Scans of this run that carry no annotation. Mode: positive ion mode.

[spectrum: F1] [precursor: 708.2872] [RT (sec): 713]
MZ         I(rel)
301.030    1015
315.051    1498
435.114    1232
642.573    1271
651.201    3743
653.205    2345
667.238    10000
668.241    3083
669.232    7686
670.238    2040

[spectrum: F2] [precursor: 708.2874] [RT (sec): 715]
MZ         I(rel)
651.208    1542
652.209    723
653.207    920
667.239    10000
667.738    1268
668.241    4717
668.740    1614
669.236    4502
670.238    1181
671.219    615

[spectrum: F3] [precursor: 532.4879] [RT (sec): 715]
MZ         I(rel)
125.066    4394
226.949    10000
275.141    3631
283.007    3502
487.209    3502
487.741    3566
529.315    3502
529.813    5030
530.296    6496
530.481    4648

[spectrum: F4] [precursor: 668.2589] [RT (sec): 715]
MZ         I(rel)
163.098    2322
226.950    2794
255.932    2243
530.897    2479
530.952    2361
532.470    10000
533.477    4369
578.099    2361
665.414    4803
666.759    2597

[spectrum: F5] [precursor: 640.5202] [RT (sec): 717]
MZ         I(rel)
281.136    6170
337.277    6593
354.378    6170
362.936    5958
437.277    6703
569.189    6064
569.315    10000
573.397    6487
638.482    5852
638.558    5958

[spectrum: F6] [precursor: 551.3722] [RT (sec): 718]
MZ         I(rel)
158.962    3180
226.958    2924
294.033    2924
342.903    2873
396.934    2822
425.221    4308
481.261    10000
481.309    3284
482.259    5644
548.849    2924

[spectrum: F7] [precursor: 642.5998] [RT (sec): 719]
MZ         I(rel)
122.102    932
226.951    1494
362.926    1154
500.703    902
534.395    991
639.409    10000
639.495    3564
639.673    1110
640.415    5342
640.497    2219

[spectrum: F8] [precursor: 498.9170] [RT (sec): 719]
MZ         I(rel)
129.985    1488
158.963    1519
177.119    1043
225.013    859
226.953    10000
227.952    844
294.937    2101
360.107    1151
362.925    1703
497.232    1058

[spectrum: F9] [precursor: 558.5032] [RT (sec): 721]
MZ         I(rel)
163.001    3613
216.922    4192
217.089    3548
282.271    3933
347.085    3998
381.326    3933
469.305    3805
555.339    4451
556.326    10000
556.542    4386

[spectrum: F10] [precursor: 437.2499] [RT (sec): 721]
MZ         I(rel)
177.824    10000
210.169    7458
232.903    7291
320.855    7799
321.147    9659
358.369    9151
371.150    7458
419.391    6609
435.208    7291
435.302    8983

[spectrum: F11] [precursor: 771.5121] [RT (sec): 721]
MZ         I(rel)
158.963    3096
226.951    10000
362.927    5963
407.410    2639
430.914    4986
498.902    8469
566.893    5245
634.876    2345
634.916    2151
667.507    2313

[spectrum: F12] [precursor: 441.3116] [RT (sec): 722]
MZ         I(rel)
188.988    8788
260.898    9095
285.350    7729
304.969    8941
341.117    8338
351.196    8184
371.253    10000
438.235    9243
438.793    9852
439.228    9550

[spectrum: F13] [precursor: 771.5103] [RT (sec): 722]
MZ         I(rel)
226.952    10000
228.958    3828
362.929    7209
430.911    6581
498.902    6127
566.902    4011
634.877    3966
702.871    3244
707.809    3784
769.620    5407

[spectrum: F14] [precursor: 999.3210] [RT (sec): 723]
MZ         I(rel)
225.039    3647
226.948    3201
285.012    3547
299.059    6948
341.015    3425
355.068    8486
356.070    2878
371.104    10000
429.090    3101
445.118    5483

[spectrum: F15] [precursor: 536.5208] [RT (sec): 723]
MZ         I(rel)
94.908     1096
122.095    1561
226.948    1621
250.252    1171
262.253    10000
263.253    1306
265.962    1921
518.494    7490
519.496    1967
520.497    1186

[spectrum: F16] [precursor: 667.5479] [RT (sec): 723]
MZ         I(rel)
129.987    6097
191.006    4726
226.949    10000
265.961    6304
311.295    5000
362.927    8359
409.778    4933
430.908    8287
634.879    4658
664.432    5274

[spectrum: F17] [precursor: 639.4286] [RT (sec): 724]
MZ         I(rel)
122.102    4346
226.952    6411
261.130    3931
311.305    4067
420.900    4207
432.927    4411
548.569    3998
569.322    10000
619.407    3931
637.509    9171

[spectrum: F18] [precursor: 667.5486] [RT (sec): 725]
MZ         I(rel)
189.171    2896
226.951    10000
283.262    3348
362.928    6609
430.919    2670
599.867    2987
628.406    2850
663.491    5792
664.497    3621
665.505    3710

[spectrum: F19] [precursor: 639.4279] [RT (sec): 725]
MZ         I(rel)
130.078    5175
158.967    5000
189.116    5527
199.175    4825
213.112    6142
226.958    5876
252.974    6578
498.586    5175
569.317    10000
637.439    7542

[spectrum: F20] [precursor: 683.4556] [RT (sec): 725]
MZ         I(rel)
223.060    4353
226.953    6370
247.827    5644
352.951    4917
359.026    4433
613.339    7738
616.301    4353
617.504    10000
656.823    5564
681.396    9111

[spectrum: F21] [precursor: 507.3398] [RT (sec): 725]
MZ         I(rel)
165.054    3607
201.109    3115
236.986    3225
304.988    5737
343.171    3061
376.207    3225
437.234    10000
438.251    4699
459.283    3170
495.282    3061

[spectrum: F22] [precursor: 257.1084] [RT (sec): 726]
MZ         I(rel)
167.083    5507
183.089    4158
187.138    4270
191.799    4943
198.968    5842
199.869    6741
202.972    5842
213.110    4270
232.190    6068
255.183    10000

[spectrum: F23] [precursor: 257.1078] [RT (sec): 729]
MZ         I(rel)
129.990    3620
167.084    3966
175.901    4653
200.005    5084
213.866    4569
225.163    3448
239.149    10000
255.105    4569
255.188    3448
255.220    3448

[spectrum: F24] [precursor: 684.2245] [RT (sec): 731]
MZ         I(rel)
207.032    6500
221.081    4945
240.093    5722
299.068    5221
341.017    9890
342.020    5888
360.020    4664
429.086    10000
617.507    9499
682.382    5331

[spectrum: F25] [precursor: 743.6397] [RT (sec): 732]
MZ         I(rel)
155.141    8617
184.070    5947
226.952    7067
337.296    5947
401.930    5773
439.368    10000
466.400    9135
549.483    7411
550.496    6638
578.517    7411

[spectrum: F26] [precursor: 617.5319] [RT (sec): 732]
MZ         I(rel)
198.990    5587
354.241    4773
384.140    6037
499.808    4595
511.866    5405
579.475    5314
595.984    5136
614.477    10000
614.558    4773
615.480    9008

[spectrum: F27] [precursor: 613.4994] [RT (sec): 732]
MZ         I(rel)
201.066    6397
225.085    6397
268.266    6047
270.974    6509
355.103    6164
553.421    6743
577.520    10000
595.513    5930
610.440    8720
611.445    7556

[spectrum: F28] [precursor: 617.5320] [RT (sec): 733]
MZ         I(rel)
187.002    3019
318.288    2674
339.335    2624
365.200    2276
419.122    2376
531.272    2426
577.476    2376
614.480    10000
615.552    2674
615.591    2722

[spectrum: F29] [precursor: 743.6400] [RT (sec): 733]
MZ         I(rel)
149.136    5873
150.139    5689
184.067    10000
265.961    8442
465.389    8989
466.395    8897
467.401    7891
469.927    6880
491.954    5505
739.578    5414

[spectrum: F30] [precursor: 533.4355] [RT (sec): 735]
MZ         I(rel)
226.951    6422
262.244    5140
265.965    5045
360.251    4678
394.054    5598
429.388    5140
470.406    7156
491.805    4406
505.183    4588
531.381    10000

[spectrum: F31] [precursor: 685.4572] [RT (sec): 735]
MZ         I(rel)
226.952    1971
355.068    2636
400.987    1739
432.100    1739
521.827    1709
548.239    1565
608.386    1709
617.508    2058
683.433    10000
683.603    1680

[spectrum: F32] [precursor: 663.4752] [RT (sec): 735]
MZ         I(rel)
226.931    3232
341.302    3058
383.143    3276
439.203    7861
495.262    10000
496.267    4369
607.396    5065
608.397    5243
660.649    2533
661.541    2926

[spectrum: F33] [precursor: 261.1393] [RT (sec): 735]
MZ         I(rel)
133.939    10000
162.096    4745
199.164    10000
226.808    7179
258.763    4486
259.070    4617
259.117    5386

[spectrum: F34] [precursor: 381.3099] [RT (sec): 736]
MZ         I(rel)
158.962    6410
215.048    6540
226.951    10000
243.942    6410
245.104    5385
247.273    6286
250.090    6665
283.268    6540
298.777    6795
303.267    5898

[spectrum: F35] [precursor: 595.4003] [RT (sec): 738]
MZ         I(rel)
200.097    6361
226.963    6102
302.066    6235
331.169    10000
460.918    8313
524.242    6753
525.287    6494
548.266    6102
593.373    8572
593.471    6102

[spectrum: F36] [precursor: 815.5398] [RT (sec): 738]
MZ         I(rel)
135.002    6255
150.129    8298
184.070    6141
226.950    7277
430.918    6820
530.455    6255
747.639    6592
757.441    6255
812.632    7391
812.776    10000

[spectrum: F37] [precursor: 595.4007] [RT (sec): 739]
MZ         I(rel)
173.089    5341
200.098    5190
226.940    4888
283.064    4961
461.897    5487
525.289    10000
526.292    8046
556.454    4961
593.362    6467
593.480    9776

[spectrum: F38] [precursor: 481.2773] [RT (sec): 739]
MZ         I(rel)
209.033    2869
226.122    2908
235.782    2351
267.151    2271
289.689    2949
395.123    3666
441.298    10000
478.170    2511
479.251    2511
479.380    2828

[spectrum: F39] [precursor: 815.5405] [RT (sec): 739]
MZ         I(rel)
150.130    10000
156.138    5037
173.078    8149
200.954    9188
226.950    10000
265.963    7484
389.976    4742
743.620    6076
744.610    5332
812.769    5185

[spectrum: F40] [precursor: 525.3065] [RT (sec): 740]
MZ         I(rel)
122.102    9218
145.946    10000
311.201    8748
347.323    9218
363.176    10000
387.188    9844
389.065    9218
493.279    8905
522.349    10000
523.177    9374

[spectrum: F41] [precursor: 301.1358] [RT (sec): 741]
MZ         I(rel)
165.014    9675
209.780    8200
211.134    9019
215.069    8363
233.083    7869
256.148    7382
269.177    8363
283.173    10000
294.962    9838
299.079    7706

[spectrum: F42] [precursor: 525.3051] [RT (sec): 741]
MZ         I(rel)
156.076    8517
158.962    8395
226.957    7532
229.030    7654
255.929    7161
266.289    7532
311.137    7410
482.307    8395
522.597    10000
523.270    9015

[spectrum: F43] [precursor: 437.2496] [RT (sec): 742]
MZ         I(rel)
173.083    7997
184.908    8287
217.105    8287
242.938    7573
267.154    8853
301.092    7573
320.253    7856
434.199    8570
434.767    8429
435.313    10000

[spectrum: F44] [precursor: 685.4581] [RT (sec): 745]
MZ         I(rel)
149.041    898
194.062    784
226.951    2318
430.913    1011
619.530    1046
620.532    955
640.519    728
682.129    750
683.435    10000
683.619    1136

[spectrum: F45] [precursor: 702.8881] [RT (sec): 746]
MZ         I(rel)
158.964    3171
226.952    8857
294.943    1172
362.924    2083
363.932    1270
430.915    10000
431.918    1517
498.901    2069
566.890    2732
639.509    1021

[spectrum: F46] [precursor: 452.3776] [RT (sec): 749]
MZ         I(rel)
158.964    6775
186.066    6018
259.124    5159
321.718    5159
365.119    5159
365.153    5269
381.303    10000
393.271    5376
449.192    5269
450.301    5159

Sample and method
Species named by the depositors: Homo sapiens
Mass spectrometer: maXis
Preparation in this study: Samples extracted with ethyl acetate or methanol; analysed by LC-MS/MS on a maXis qTOF instrument.
Study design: Tandem MS dataset of lung samples from cystic fibrosis patients, extracted with ethyl acetate or methanol. The design compares the two extraction solvents across samples.
Extract: methanol
Clinical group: cystic fibrosis
Data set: Lung cysticFibrosis tandemMS
